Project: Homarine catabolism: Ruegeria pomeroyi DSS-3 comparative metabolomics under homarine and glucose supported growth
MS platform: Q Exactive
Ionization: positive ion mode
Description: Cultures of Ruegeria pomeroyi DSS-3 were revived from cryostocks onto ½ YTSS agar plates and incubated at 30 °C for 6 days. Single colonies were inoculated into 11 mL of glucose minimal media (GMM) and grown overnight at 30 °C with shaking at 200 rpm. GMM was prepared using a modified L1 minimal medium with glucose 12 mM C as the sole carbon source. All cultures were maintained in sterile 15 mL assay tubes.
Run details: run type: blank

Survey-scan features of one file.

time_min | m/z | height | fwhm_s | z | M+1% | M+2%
1.66 | 232.133 | 4.6e4 | 9 | - | - | -
1.67 | 520.333 | 1.2e5 | 19 | - | - | -
1.67 | 105.034 | 1.1e5 | 18 | - | - | -
1.67 | 254.160 | 1.0e5 | 8 | - | - | -
1.67 | 350.181 | 9.8e4 | 15 | - | - | -
1.67 | 222.134 | 9.3e4 | 9 | - | - | -
1.67 | 398.202 | 9.1e4 | 19 | - | - | -
1.67 | 169.122 | 8.4e4 | 16 | - | - | -
1.67 | 372.223 | 8.3e4 | 15 | - | - | -
1.67 | 162.105 | 7.8e4 | 10 | - | - | -
1.67 | 205.107 | 7.3e4 | 13 | - | - | -
1.67 | 214.144 | 5.9e4 | 17 | - | - | -
1.67 | 564.359 | 5.0e4 | 16 | - | - | -
1.67 | 119.069 | 4.8e4 | 23 | - | - | -
1.67 | 148.112 | 4.6e4 | 22 | - | - | -
1.67 | 264.144 | 4.6e4 | 16 | - | - | -
1.67 | 66.035 | 3.6e4 | 257 | - | - | -
1.69 | 144.138 | 1.1e5 | 14 | - | - | -
1.69 | 123.117 | 1.1e5 | 21 | - | - | -
1.69 | 402.270 | 1.1e5 | 10 | - | - | -
1.69 | 97.065 | 8.7e4 | 20 | - | - | -
1.69 | 237.133 | 8.6e4 | 8 | - | - | -
1.69 | 256.154 | 8.5e4 | 16 | - | - | -
1.69 | 250.129 | 7.8e4 | 12 | - | - | -
1.69 | 428.212 | 7.3e4 | 15 | - | - | -
1.69 | 221.149 | 7.1e4 | 13 | - | - | -
1.69 | 233.078 | 7.0e4 | 12 | - | - | -
1.69 | 229.087 | 6.7e4 | 6 | - | - | -
1.69 | 327.105 | 6.5e4 | 10 | - | - | -
1.69 | 87.045 | 6.3e4 | 14 | - | - | -
1.69 | 164.107 | 5.4e4 | 10 | - | - | -
1.69 | 396.187 | 5.1e4 | 6 | - | - | -
1.69 | 165.091 | 4.3e4 | 8 | - | - | -
1.70 | 282.191 | 1.3e5 | 12 | - | - | -
1.70 | 170.154 | 1.2e5 | 13 | - | - | -
1.70 | 340.160 | 9.1e4 | 15 | - | - | -
1.70 | 328.233 | 6.6e4 | 11 | - | - | -
1.70 | 252.144 | 5.3e4 | 12 | - | - | -
1.70 | 302.244 | 4.5e4 | 5 | - | - | -
1.70 | 204.102 | 3.9e4 | 9 | - | - | -
1.70 | 115.092 | 3.8e4 | 6 | - | - | -
1.72 | 110.072 | 1.6e5 | 5 | - | - | -
1.72 | 124.087 | 1.4e5 | 8 | - | - | -
1.72 | 102.067 | 1.4e5 | 4 | - | - | -
1.72 | 282.155 | 1.3e5 | 13 | - | - | -
1.72 | 126.066 | 1.0e5 | 6 | - | - | -
1.72 | 280.139 | 9.0e4 | 13 | - | - | -
1.72 | 127.087 | 7.3e4 | 6 | - | - | -
1.72 | 103.087 | 7.2e4 | 9 | - | - | -
1.72 | 289.249 | 6.4e4 | 7 | - | - | -
1.72 | 298.186 | 6.0e4 | 7 | - | - | -
1.72 | 237.170 | 5.3e4 | 7 | - | - | -
1.72 | 180.102 | 4.5e4 | 18 | - | - | -
1.72 | 155.107 | 4.2e4 | 18 | - | - | -
1.72 | 115.051 | 3.7e4 | 5 | - | - | -
1.73 | 149.117 | 1.0e5 | 11 | - | - | -
1.73 | 191.128 | 8.9e4 | 15 | - | - | -
1.73 | 356.228 | 7.7e4 | 13 | - | - | -
1.73 | 208.154 | 7.4e4 | 8 | - | - | -
1.73 | 340.197 | 7.1e4 | 11 | - | - | -
1.73 | 182.154 | 7.1e4 | 18 | - | - | -
1.73 | 326.181 | 6.5e4 | 16 | - | - | -
1.73 | 269.100 | 6.1e4 | 8 | - | - | -
1.73 | 473.265 | 5.3e4 | 8 | - | - | -
1.73 | 184.133 | 4.7e4 | 11 | - | - | -
1.73 | 130.123 | 4.5e4 | 17 | - | - | -
1.73 | 168.138 | 3.7e4 | 21 | - | - | -
1.73 | 133.086 | 3.6e4 | 7 | - | - | -
1.75 | 198.185 | 1.3e5 | 18 | - | - | -
1.75 | 328.197 | 1.1e5 | 11 | - | - | -
1.75 | 183.102 | 1.0e5 | 16 | - | - | -
1.75 | 109.102 | 9.3e4 | 30 | - | - | -
1.75 | 73.065 | 7.9e4 | 15 | - | - | -
1.75 | 358.244 | 6.7e4 | 11 | - | - | -
1.75 | 172.133 | 6.4e4 | 24 | - | - | -
1.75 | 150.091 | 5.9e4 | 11 | - | - | -
1.75 | 218.139 | 5.6e4 | 9 | - | - | -
1.75 | 176.107 | 5.1e4 | 12 | - | - | -
1.75 | 247.118 | 5.0e4 | 8 | - | - | -
1.75 | 245.102 | 4.7e4 | 13 | - | - | -
1.75 | 260.186 | 4.4e4 | 17 | - | - | -
1.75 | 200.128 | 4.2e4 | 18 | - | - | -
1.76 | 268.175 | 1.3e5 | 14 | - | - | -
1.76 | 209.138 | 3.1e4 | 6 | - | - | -
1.78 | 186.149 | 1.2e5 | 17 | - | - | -
1.78 | 117.091 | 6.2e4 | 25 | - | - | -
1.78 | 109.065 | 3.4e4 | 17 | - | - | -
1.78 | 304.139 | 2.8e4 | 5 | - | - | -
1.79 | 211.144 | 5.4e4 | 19 | - | - | -
1.79 | 314.217 | 5.4e4 | 9 | - | - | -
1.79 | 310.150 | 5.3e4 | 17 | - | - | -
1.79 | 223.154 | 3.9e4 | 8 | - | - | -
1.79 | 250.178 | 3.1e4 | 14 | - | - | -
1.79 | 356.155 | 2.8e4 | 5 | - | - | -
1.81 | 136.076 | 8.9e4 | 13 | - | - | -
1.81 | 142.123 | 8.6e4 | 16 | - | - | -
1.81 | 154.123 | 6.3e4 | 17 | - | - | -
1.81 | 221.170 | 5.8e4 | 24 | - | - | -
1.81 | 186.113 | 5.5e4 | 20 | - | - | -
1.81 | 212.143 | 4.5e4 | 20 | - | - | -
1.81 | 299.110 | 4.4e4 | 12 | - | - | -
1.81 | 196.118 | 3.7e4 | 8 | - | - | -
1.81 | 162.128 | 3.6e4 | 10 | - | - | -
1.81 | 133.064 | 2.9e4 | 25 | - | - | -
1.82 | 354.176 | 9.3e4 | 26 | - | - | -
1.82 | 302.196 | 8.9e4 | 9 | - | - | -
1.82 | 140.107 | 8.4e4 | 15 | - | - | -
1.82 | 124.112 | 5.1e4 | 13 | - | - | -
1.82 | 137.107 | 3.5e4 | 29 | - | - | -
1.82 | 95.019 | 3.1e4 | 144 | - | - | -
1.82 | 158.097 | 2.9e4 | 15 | - | - | -
1.82 | 368.243 | 2.5e4 | 8 | - | - | -
1.82 | 359.133 | 2.2e4 | 9 | - | - | -
1.84 | 212.165 | 1.4e5 | 10 | - | - | -
1.84 | 165.112 | 1.3e5 | 8 | - | - | -
1.84 | 288.290 | 3.3e4 | 18 | - | - | -
1.84 | 179.064 | 3.2e4 | 8 | - | - | -
1.84 | 200.122 | 2.5e4 | 7 | - | - | -
1.84 | 278.160 | 2.4e4 | 8 | - | - | -
1.86 | 190.032 | 1.5e5 | 10 | - | - | -
1.86 | 135.102 | 1.0e5 | 8 | - | - | -
1.86 | 117.055 | 7.0e4 | 11 | - | - | -
1.86 | 182.139 | 6.1e4 | 8 | - | - | -
1.86 | 219.057 | 5.6e4 | 8 | - | - | -
1.86 | 286.157 | 4.7e4 | 12 | - | - | -
1.86 | 327.202 | 4.4e4 | 8 | - | - | -
1.86 | 142.098 | 3.6e4 | 10 | - | - | -
1.86 | 253.165 | 3.4e4 | 8 | - | - | -
1.86 | 430.228 | 2.7e4 | 9 | - | - | -
1.87 | 108.081 | 1.1e5 | 18 | - | - | -
1.87 | 158.118 | 1.1e5 | 10 | - | - | -
1.87 | 191.031 | 8.6e4 | 9 | - | - | -
1.87 | 394.171 | 6.8e4 | 10 | - | - | -
1.87 | 112.112 | 2.4e4 | 7 | - | - | -
1.87 | 149.096 | 2.4e4 | 18 | - | - | -
1.87 | 222.113 | 1.9e4 | 12 | - | - | -
1.89 | 160.133 | 1.1e5 | 13 | - | - | -
1.89 | 207.059 | 7.6e4 | 10 | - | - | -
1.89 | 308.134 | 2.5e4 | 7 | - | - | -
1.89 | 244.154 | 2.1e4 | 13 | - | - | -
1.90 | 105.045 | 5.0e4 | 6 | - | - | -
1.90 | 162.091 | 4.5e4 | 15 | - | - | -
1.90 | 144.081 | 4.2e4 | 13 | - | - | -
1.90 | 302.185 | 3.1e4 | 9 | - | - | -
1.90 | 255.207 | 2.3e4 | 10 | - | - | -
1.90 | 119.086 | 2.0e4 | 17 | - | - | -
1.92 | 268.139 | 8.6e4 | 8 | - | - | -
1.92 | 134.090 | 4.9e4 | 17 | - | - | -
1.92 | 125.060 | 3.3e4 | 8 | - | - | -
1.92 | 134.097 | 2.8e4 | 25 | - | - | -
1.92 | 298.157 | 2.6e4 | 11 | - | - | -
1.92 | 205.107 | 2.0e4 | 6 | - | - | -
1.92 | 384.186 | 2.0e4 | 9 | - | - | -
1.92 | 450.234 | 1.8e4 | 9 | - | - | -
1.93 | 233.102 | 1.7e5 | 8 | 1 | 14 | -
1.93 | 283.175 | 1.1e5 | 8 | - | - | -
1.93 | 324.166 | 7.4e4 | 29 | - | - | -
1.93 | 195.081 | 6.4e4 | 11 | - | - | -
1.93 | 168.102 | 5.6e4 | 9 | - | - | -
1.93 | 144.102 | 3.8e4 | 15 | - | - | -
1.93 | 126.092 | 3.2e4 | 23 | - | - | -
1.95 | 197.122 | 1.3e5 | 9 | - | - | -
1.95 | 326.217 | 1.0e5 | 20 | - | - | -
1.95 | 143.107 | 1.0e5 | 9 | - | - | -
1.95 | 356.192 | 9.5e4 | 9 | - | - | -
1.95 | 248.222 | 9.0e4 | 18 | - | - | -
1.95 | 380.155 | 8.3e4 | 9 | - | - | -
1.95 | 179.128 | 8.0e4 | 8 | - | - | -
1.95 | 182.190 | 4.2e4 | 27 | - | - | -
1.95 | 196.154 | 3.8e4 | 8 | - | - | -
1.95 | 112.076 | 3.7e4 | 33 | - | - | -
1.95 | 208.118 | 2.7e4 | 7 | - | - | -
1.95 | 289.068 | 2.6e4 | 8 | - | - | -
1.95 | 475.297 | 2.3e4 | 19 | - | - | -
1.97 | 192.160 | 9.9e4 | 9 | - | - | -
1.97 | 236.113 | 6.3e4 | 8 | - | - | -
1.97 | 130.065 | 6.1e4 | 10 | - | - | -
1.97 | 193.128 | 4.5e4 | 9 | - | - | -
1.97 | 209.138 | 3.7e4 | 8 | - | - | -
1.97 | 345.116 | 3.1e4 | 7 | - | - | -
1.97 | 222.149 | 2.1e4 | 13 | - | - | -
1.97 | 224.164 | 2.1e4 | 11 | - | - | -
1.97 | 448.275 | 1.9e4 | 7 | - | - | -
1.98 | 289.128 | 8.6e4 | 9 | - | - | -
1.98 | 329.121 | 4.9e4 | 10 | - | - | -
1.98 | 225.110 | 4.5e4 | 12 | - | - | -
1.98 | 148.076 | 3.5e4 | 17 | - | - | -
1.98 | 144.928 | 3.1e4 | 24 | - | - | -
1.98 | 201.076 | 3.0e4 | 7 | - | - | -
1.98 | 148.106 | 2.9e4 | 12 | - | - | -
1.98 | 263.113 | 2.6e4 | 5 | - | - | -
2.00 | 151.091 | 1.6e5 | 10 | - | - | -
2.00 | 256.175 | 1.2e5 | 7 | - | - | -
2.00 | 116.107 | 1.0e5 | 10 | - | - | -
2.00 | 185.117 | 5.5e4 | 13 | - | - | -
2.00 | 134.064 | 4.5e4 | 11 | - | - | -
2.00 | 84.081 | 4.3e4 | 23 | - | - | -
2.00 | 105.070 | 2.3e4 | 9 | - | - | -
2.00 | 343.153 | 2.2e4 | 15 | - | - | -
2.00 | 85.065 | 2.2e4 | 8 | - | - | -
2.00 | 248.186 | 2.2e4 | 12 | - | - | -
2.01 | 273.189 | 1.0e5 | 22 | - | - | -
2.01 | 229.191 | 7.4e4 | 13 | - | - | -
2.01 | 344.192 | 4.5e4 | 9 | - | - | -
2.01 | 297.174 | 3.4e4 | 14 | - | - | -
2.01 | 139.095 | 1.7e4 | 8 | - | - | -
2.01 | 296.141 | 1.7e4 | 7 | - | - | -
2.01 | 610.184 | 1.4e4 | 14 | - | - | -
2.03 | 210.106 | 2.1e4 | 5 | - | - | -
2.03 | 220.154 | 1.9e4 | 7 | - | - | -
2.03 | 277.128 | 1.8e4 | 11 | - | - | -
2.04 | 111.044 | 3.2e4 | 7 | - | - | -
2.04 | 150.085 | 2.8e4 | 12 | - | - | -
2.04 | 445.165 | 1.6e4 | 8 | - | - | -
2.06 | 191.091 | 6.5e4 | 7 | - | - | -
2.06 | 95.050 | 2.4e4 | 6 | - | - | -
2.06 | 396.186 | 1.8e4 | 10 | - | - | -
2.08 | 152.128 | 7.0e4 | 6 | - | - | -
2.08 | 199.040 | 5.1e4 | 7 | - | - | -
2.08 | 216.160 | 4.6e4 | 8 | - | - | -
2.08 | 226.128 | 4.5e4 | 8 | - | - | -
2.08 | 117.103 | 3.0e4 | 16 | - | - | -
2.08 | 117.091 | 2.8e4 | 5 | - | - | -
2.08 | 209.102 | 2.1e4 | 7 | - | - | -
2.09 | 135.102 | 7.0e4 | 7 | - | - | -
2.09 | 157.084 | 4.2e4 | 5 | - | - | -
2.09 | 238.165 | 4.1e4 | 12 | - | - | -
2.09 | 240.087 | 3.5e4 | 8 | - | - | -
2.09 | 166.081 | 3.3e4 | 8 | - | - | -
2.09 | 338.145 | 3.0e4 | 11 | - | - | -
2.09 | 174.149 | 2.9e4 | 19 | - | - | -
2.09 | 197.097 | 2.2e4 | 5 | - | - | -
2.09 | 143.082 | 2.1e4 | 8 | - | - | -
2.09 | 162.009 | 1.8e4 | 8 | - | - | -
2.09 | 60.067 | 1.7e4 | 8 | - | - | -
2.11 | 164.084 | 1.2e5 | 8 | - | - | -
2.11 | 174.113 | 7.8e4 | 8 | - | - | -
2.11 | 229.107 | 7.0e4 | 9 | - | - | -
2.11 | 96.081 | 5.9e4 | 14 | - | - | -
2.11 | 182.139 | 4.4e4 | 7 | - | - | -
2.11 | 290.160 | 4.2e4 | 16 | - | - | -
2.11 | 269.100 | 3.7e4 | 9 | - | - | -
2.11 | 232.154 | 3.5e4 | 15 | - | - | -
2.11 | 142.086 | 3.4e4 | 24 | - | - | -
2.11 | 226.847 | 2.1e4 | 12 | - | - | -
2.11 | 493.327 | 1.9e4 | 8 | - | - | -
2.11 | 367.332 | 1.9e4 | 12 | - | - | -
2.11 | 115.123 | 1.6e4 | 8 | - | - | -
2.11 | 65.027 | 1.6e4 | 6 | - | - | -
2.11 | 115.089 | 1.6e4 | 6 | - | - | -
2.12 | 89.060 | 1.6e5 | 7 | - | - | -
2.12 | 155.118 | 1.2e5 | 7 | - | - | -
2.12 | 176.128 | 6.8e4 | 8 | - | - | -
2.12 | 165.112 | 6.4e4 | 7 | - | - | -
2.12 | 247.210 | 3.8e4 | 13 | - | - | -
2.12 | 392.288 | 2.7e4 | 19 | - | - | -
2.12 | 400.244 | 2.3e4 | 19 | - | - | -
2.12 | 262.144 | 1.7e4 | 18 | - | - | -
2.12 | 113.060 | 1.7e4 | 17 | - | - | -
2.14 | 110.072 | 1.5e5 | 4 | - | - | -
2.14 | 181.127 | 9.4e4 | 8 | - | - | -
2.14 | 240.181 | 8.9e4 | 7 | - | - | -
2.14 | 164.101 | 4.4e4 | 7 | - | - | -
2.14 | 184.097 | 3.6e4 | 11 | - | - | -
2.14 | 193.159 | 2.2e4 | 6 | - | - | -
2.14 | 265.128 | 2.0e4 | 10 | - | - | -
2.14 | 181.123 | 1.7e4 | 8 | - | - | -
2.15 | 138.091 | 1.6e5 | 27 | - | - | -
2.15 | 283.139 | 7.4e4 | 6 | - | - | -
2.15 | 124.076 | 7.2e4 | 13 | - | - | -
2.15 | 152.107 | 5.2e4 | 12 | - | - | -
2.15 | 335.134 | 4.7e4 | 6 | - | - | -
2.15 | 266.139 | 4.3e4 | 8 | - | - | -
2.15 | 133.076 | 4.2e4 | 12 | - | - | -
2.15 | 226.217 | 3.7e4 | 25 | - | - | -
2.15 | 396.395 | 2.9e4 | 19 | - | - | -
2.15 | 138.085 | 2.7e4 | 24 | - | - | -
2.15 | 121.076 | 2.1e4 | 7 | - | - | -
2.15 | 420.332 | 2.0e4 | 20 | - | - | -
2.15 | 306.181 | 1.9e4 | 21 | - | - | -
2.17 | 300.165 | 1.3e5 | 8 | - | - | -
2.17 | 312.165 | 1.3e5 | 6 | - | - | -
2.17 | 267.107 | 1.3e5 | 5 | - | - | -
2.17 | 289.089 | 9.0e4 | 6 | - | - | -
2.17 | 382.171 | 5.1e4 | 10 | - | - | -
2.17 | 256.166 | 5.0e4 | 14 | - | - | -
2.17 | 169.086 | 4.6e4 | 6 | - | - | -
2.17 | 235.099 | 2.9e4 | 5 | - | - | -
2.17 | 316.285 | 2.6e4 | 26 | - | - | -
2.17 | 280.165 | 2.1e4 | 8 | - | - | -
2.17 | 150.091 | 1.9e4 | 23 | - | - | -
2.17 | 85.051 | 1.6e4 | 8 | - | - | -
2.17 | 140.011 | 1.6e4 | 8 | - | - | -
2.19 | 204.123 | 4.8e4 | 8 | - | - | -
2.19 | 187.097 | 3.5e4 | 5 | - | - | -
2.19 | 136.100 | 3.3e4 | 12 | - | - | -
2.19 | 198.053 | 2.9e4 | 5 | - | - | -
2.20 | 102.067 | 1.6e5 | 4 | - | - | -
2.20 | 124.087 | 1.5e5 | 7 | - | - | -
2.20 | 117.066 | 1.5e5 | 5 | - | - | -
2.20 | 284.197 | 1.5e5 | 9 | - | - | -
2.20 | 122.072 | 1.3e5 | 4 | - | - | -
2.20 | 89.071 | 1.3e5 | 6 | - | - | -
2.20 | 125.082 | 1.2e5 | 4 | - | - | -
2.20 | 227.175 | 1.2e5 | 7 | - | - | -
2.20 | 154.098 | 1.1e5 | 7 | - | - | -
2.20 | 136.087 | 1.0e5 | 8 | - | - | -
2.20 | 84.056 | 7.7e4 | 7 | - | - | -
2.20 | 115.087 | 7.2e4 | 8 | - | - | -
2.20 | 109.076 | 6.8e4 | 11 | - | - | -
2.20 | 126.103 | 5.8e4 | 11 | - | - | -
2.20 | 281.123 | 5.6e4 | 6 | - | - | -
2.20 | 181.026 | 5.5e4 | 6 | - | - | -
2.20 | 130.061 | 4.7e4 | 6 | - | - | -
2.20 | 129.102 | 4.5e4 | 7 | - | - | -
2.20 | 195.088 | 3.9e4 | 6 | - | - | -
2.20 | 358.207 | 3.6e4 | 4 | - | - | -
2.20 | 139.087 | 3.0e4 | 12 | - | - | -
2.20 | 245.139 | 2.5e4 | 7 | - | - | -
2.20 | 209.154 | 1.7e4 | 11 | - | - | -
2.22 | 298.149 | 1.4e5 | 5 | - | - | -
2.22 | 126.055 | 1.2e5 | 6 | - | - | -
2.22 | 155.107 | 8.1e4 | 6 | - | - | -
2.22 | 316.197 | 7.3e4 | 5 | - | - | -
2.22 | 338.181 | 4.9e4 | 4 | - | - | -
2.22 | 252.144 | 4.1e4 | 4 | - | - | -
2.22 | 342.202 | 4.0e4 | 9 | - | - | -
2.22 | 354.176 | 3.6e4 | 6 | - | - | -
2.22 | 246.134 | 3.2e4 | 10 | - | - | -
2.22 | 188.092 | 3.0e4 | 12 | - | - | -
2.22 | 278.124 | 3.0e4 | 4 | - | - | -
2.22 | 173.081 | 2.9e4 | 7 | - | - | -
2.22 | 183.102 | 2.9e4 | 28 | - | - | -
2.22 | 345.116 | 2.5e4 | 6 | - | - | -
2.22 | 137.071 | 2.5e4 | 7 | - | - | -
2.22 | 163.117 | 2.4e4 | 8 | - | - | -
2.22 | 305.123 | 2.3e4 | 4 | - | - | -
2.22 | 646.291 | 2.3e4 | 4 | - | - | -
2.22 | 133.063 | 2.2e4 | 11 | - | - | -
2.22 | 119.083 | 1.6e4 | 21 | - | - | -
2.23 | 292.139 | 1.7e5 | 4 | - | - | -
2.23 | 142.123 | 1.4e5 | 7 | - | - | -
2.23 | 269.063 | 1.3e5 | 3 | - | - | -
2.23 | 342.176 | 1.2e5 | 5 | - | - | -
2.23 | 138.055 | 1.2e5 | 4 | - | - | -
2.23 | 217.107 | 1.2e5 | 5 | - | - | -
2.23 | 299.163 | 1.1e5 | 7 | - | - | -
2.23 | 166.086 | 1.1e5 | 4 | - | - | -
2.23 | 152.071 | 1.0e5 | 4 | - | - | -
2.23 | 229.071 | 9.6e4 | 4 | - | - | -
2.23 | 219.123 | 7.6e4 | 3 | - | - | -
2.23 | 328.163 | 7.4e4 | 5 | - | - | -
2.23 | 174.055 | 6.8e4 | 5 | - | - | -
2.23 | 279.134 | 6.7e4 | 5 | - | - | -
2.23 | 156.102 | 6.4e4 | 51 | - | - | -
2.23 | 250.129 | 5.3e4 | 6 | - | - | -
2.23 | 161.081 | 5.3e4 | 4 | - | - | -
2.23 | 196.154 | 5.2e4 | 3 | - | - | -
2.23 | 268.139 | 5.2e4 | 5 | - | - | -
2.23 | 185.117 | 4.8e4 | 5 | - | - | -
2.23 | 216.123 | 4.8e4 | 6 | - | - | -
2.23 | 286.150 | 4.7e4 | 7 | - | - | -
2.23 | 90.056 | 4.6e4 | 6 | - | - | -
2.23 | 203.091 | 4.3e4 | 7 | - | - | -
2.23 | 315.158 | 4.2e4 | 11 | - | - | -
2.23 | 198.112 | 4.0e4 | 8 | - | - | -
2.23 | 254.160 | 3.8e4 | 4 | - | - | -
2.23 | 239.113 | 3.5e4 | 4 | - | - | -
2.23 | 218.102 | 3.4e4 | 6 | - | - | -
2.23 | 225.123 | 2.8e4 | 10 | - | - | -
2.23 | 109.065 | 2.7e4 | 4 | - | - | -
2.23 | 298.186 | 2.6e4 | 10 | - | - | -
2.23 | 234.134 | 2.5e4 | 7 | - | - | -
2.23 | 241.105 | 2.5e4 | 16 | - | - | -
2.23 | 167.082 | 2.5e4 | 9 | - | - | -
2.23 | 302.196 | 2.4e4 | 11 | - | - | -
2.23 | 226.841 | 2.1e4 | 10 | - | - | -
2.23 | 95.050 | 2.1e4 | 20 | - | - | -
2.23 | 86.097 | 1.9e4 | 14 | - | - | -
2.23 | 247.166 | 1.8e4 | 13 | - | - | -
2.25 | 315.191 | 1.4e5 | 5 | - | - | -
2.25 | 188.128 | 1.3e5 | 6 | - | - | -
2.25 | 192.096 | 1.2e5 | 6 | - | - | -
2.25 | 450.249 | 9.2e4 | 5 | - | - | -
2.25 | 150.076 | 7.2e4 | 6 | - | - | -
2.25 | 359.243 | 6.7e4 | 6 | - | - | -
2.25 | 88.040 | 6.4e4 | 6 | - | - | -
2.25 | 315.301 | 5.2e4 | 44 | 1 | 24 | -
2.25 | 186.112 | 5.1e4 | 7 | - | - | -
2.25 | 172.097 | 4.9e4 | 15 | - | - | -
2.25 | 218.139 | 4.8e4 | 5 | - | - | -
2.25 | 193.102 | 4.2e4 | 5 | - | - | -
2.25 | 210.111 | 3.7e4 | 6 | - | - | -
2.25 | 228.123 | 3.2e4 | 9 | - | - | -
2.25 | 244.118 | 3.0e4 | 13 | - | - | -
2.25 | 185.128 | 2.6e4 | 31 | - | - | -
2.26 | 223.118 | 8.1e4 | 7 | - | - | -
2.26 | 205.107 | 4.9e4 | 7 | - | - | -
2.26 | 154.086 | 4.4e4 | 17 | - | - | -
2.26 | 206.139 | 3.2e4 | 7 | - | - | -
